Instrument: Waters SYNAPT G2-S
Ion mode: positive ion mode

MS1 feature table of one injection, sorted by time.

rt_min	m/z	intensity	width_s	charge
7.92	220.111	5.7e2	29	-
7.92	734.567	5.3e2	42	-
7.92	845.404	4.9e2	38	-
7.92	617.514	4.1e2	29	-
8.00	830.500	1.3e3	59	1
8.00	828.540	1.1e3	101	-
8.00	165.991	9.7e2	114	-
8.00	626.325	7.9e2	21	-
8.00	749.404	7.4e2	45	-
8.00	682.356	5.8e2	43	-
8.00	750.576	5.3e2	16	-
8.06	621.303	9.3e2	59	-
8.06	644.288	9.2e2	63	-
8.06	819.693	8.2e2	43	-
8.06	638.360	7.1e2	50	-
8.06	667.525	6.8e2	42	-
8.06	563.353	5.6e2	54	-
8.06	645.545	5.5e2	59	-
8.06	678.357	4.5e2	29	-
8.14	786.528	9.4e2	63	-
8.14	747.567	9.3e2	123	-
8.14	440.345	8.1e2	127	-
8.14	119.086	7.1e2	47	-
8.14	140.990	6.0e2	24	-
8.14	112.967	5.4e2	38	-
8.14	295.226	5.1e2	26	-
8.14	842.477	5.0e2	47	-
8.20	249.183	1.5e3	33	-
8.20	844.500	8.9e2	50	-
8.20	429.305	5.9e2	33	-
8.20	479.373	4.9e2	34	-
8.29	473.246	1.2e3	114	-
8.29	329.208	1.1e3	47	-
8.29	814.452	8.6e2	104	-
8.29	640.345	8.2e2	76	-
8.29	422.297	8.1e2	80	-
8.29	531.367	6.8e2	59	-
8.29	828.555	6.7e2	84	-
8.29	421.271	6.4e2	54	-
8.29	386.277	5.4e2	29	-
8.35	782.575	1.3e3	33	-
8.35	748.403	6.1e2	93	-
8.35	317.120	4.9e2	38	-
8.35	292.102	4.8e2	50	-
8.35	833.441	4.6e2	68	-
8.41	235.169	1.5e3	16	-
8.41	846.485	9.1e2	80	-
8.41	824.513	8.5e2	84	-
8.41	497.159	8.4e2	92	-
8.41	626.330	6.4e2	38	-
8.41	387.288	5.3e2	30	-
8.49	623.315	1.4e3	127	-
8.49	465.357	1.1e3	96	-
8.49	365.230	1.0e3	50	-
8.49	263.199	9.3e2	16	-
8.49	659.256	8.8e2	29	-
8.49	363.289	8.6e2	80	-
8.49	118.065	7.6e2	54	-
8.49	243.884	6.4e2	76	-
8.49	840.490	6.1e2	33	-
8.49	848.539	5.7e2	38	-
8.49	762.587	5.5e2	33	-
8.49	795.567	4.9e2	55	-
8.55	126.960	1.2e3	92	-
8.55	657.253	7.9e2	83	-
8.55	793.498	7.3e2	85	-
8.55	747.372	7.2e2	88	-
8.55	815.434	5.5e2	30	-
8.64	316.956	1.2e3	88	-
8.64	812.612	1.1e3	64	-
8.64	725.389	7.7e2	47	-
8.64	615.532	6.8e2	93	-
8.64	627.494	6.4e2	43	-
8.64	137.965	4.6e2	26	-
8.70	361.235	1.1e3	22	-
8.70	677.223	9.9e2	113	-
8.70	769.496	6.1e2	17	-
8.70	839.638	5.9e2	50	-
8.70	143.981	5.1e2	54	-
8.70	287.236	4.5e2	50	-
8.78	339.289	1.4e3	114	-
8.78	831.495	1.2e3	104	-
8.78	826.553	8.1e2	26	-
8.78	267.268	8.0e2	132	-
8.84	641.552	1.4e3	38	1
8.84	816.566	1.1e3	109	-
8.84	750.578	6.4e2	35	-
8.90	269.226	1.5e3	173	-
8.90	656.569	1.2e3	151	-
8.90	737.473	8.9e2	26	-
8.90	825.632	7.8e2	38	-
8.90	845.517	7.2e2	50	-
8.90	624.629	7.1e2	30	-
8.90	796.512	6.6e2	76	-
8.90	802.636	5.6e2	38	-
8.98	832.506	1.4e3	67	-
8.98	606.552	1.4e3	114	-
8.98	291.229	1.2e3	30	-
8.98	436.311	1.1e3	93	-
8.98	447.334	7.5e2	85	-
